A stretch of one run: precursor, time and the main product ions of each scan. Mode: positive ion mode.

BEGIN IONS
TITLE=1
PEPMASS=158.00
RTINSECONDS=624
125.003 100
97.008 43
106.992 37
148.019 6
78.997 6
130.008 3
END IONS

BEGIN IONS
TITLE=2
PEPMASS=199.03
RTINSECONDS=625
125.003 100
158.003 48
106.992 41
176.014 32
97.008 19
148.019 6
78.997 3
130.008 3
END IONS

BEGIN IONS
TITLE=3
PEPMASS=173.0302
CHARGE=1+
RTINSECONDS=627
150.014 100
122.019 66
132.004 21
99.003 11
173.030 6
145.035 4
END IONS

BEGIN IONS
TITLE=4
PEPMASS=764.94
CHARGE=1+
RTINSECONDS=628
509.116 100
381.204 47
637.030 11
215.105 8
311.162 5
147.079 5
133.063 4
243.136 4
184.073 3
353.209 3
END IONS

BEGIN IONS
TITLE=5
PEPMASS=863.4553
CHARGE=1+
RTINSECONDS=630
863.455 100
315.191 72
184.073 15
571.372 7
545.455 4
293.210 4
562.744 4
762.412 4
576.320 4
265.233 4
270.236 3
436.338 3
117.149 3
75.985 3
END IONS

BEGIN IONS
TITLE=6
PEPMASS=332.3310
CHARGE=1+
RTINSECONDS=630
332.331 100
91.054 42
240.269 27
END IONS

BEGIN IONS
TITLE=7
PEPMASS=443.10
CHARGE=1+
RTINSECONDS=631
315.191 100
172.884 15
333.202 6
293.208 5
95.086 4
109.102 4
81.070 4
145.101 3
107.086 3
END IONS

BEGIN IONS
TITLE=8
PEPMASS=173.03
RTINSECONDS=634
150.014 100
122.019 63
132.004 19
99.003 11
173.030 7
145.035 4
END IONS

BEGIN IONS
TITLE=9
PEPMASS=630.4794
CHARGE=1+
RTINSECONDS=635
89.060 100
133.086 58
85.101 19
177.112 18
117.091 9
87.044 8
471.440 6
489.451 6
243.232 6
613.453 5
447.349 5
97.101 5
104.107 4
83.086 4
99.117 4
287.258 4
155.180 4
221.139 3
END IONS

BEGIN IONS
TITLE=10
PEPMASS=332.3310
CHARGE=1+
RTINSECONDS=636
332.331 100
91.054 38
240.269 24
END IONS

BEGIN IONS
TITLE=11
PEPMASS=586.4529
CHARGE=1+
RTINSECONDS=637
89.060 100
133.086 55
177.112 19
85.101 18
117.091 7
243.232 7
569.431 7
87.044 7
287.258 5
447.348 5
415.253 4
99.117 4
221.138 3
568.402 3
END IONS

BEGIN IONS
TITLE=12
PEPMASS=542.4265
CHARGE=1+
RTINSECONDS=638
89.060 100
133.086 61
177.112 21
85.101 20
525.400 10
243.232 7
371.226 7
117.091 7
447.346 5
87.044 5
99.117 4
287.259 4
155.180 3
107.071 3
221.139 3
END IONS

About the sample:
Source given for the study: Pseudonitzschia
Mass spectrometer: Q-Exactive
Material: coastal seawater dissolved organic matter
Setting: coastal seawater site
Extract: unfiltered
Study: Pseudonitzschia Metabolomes
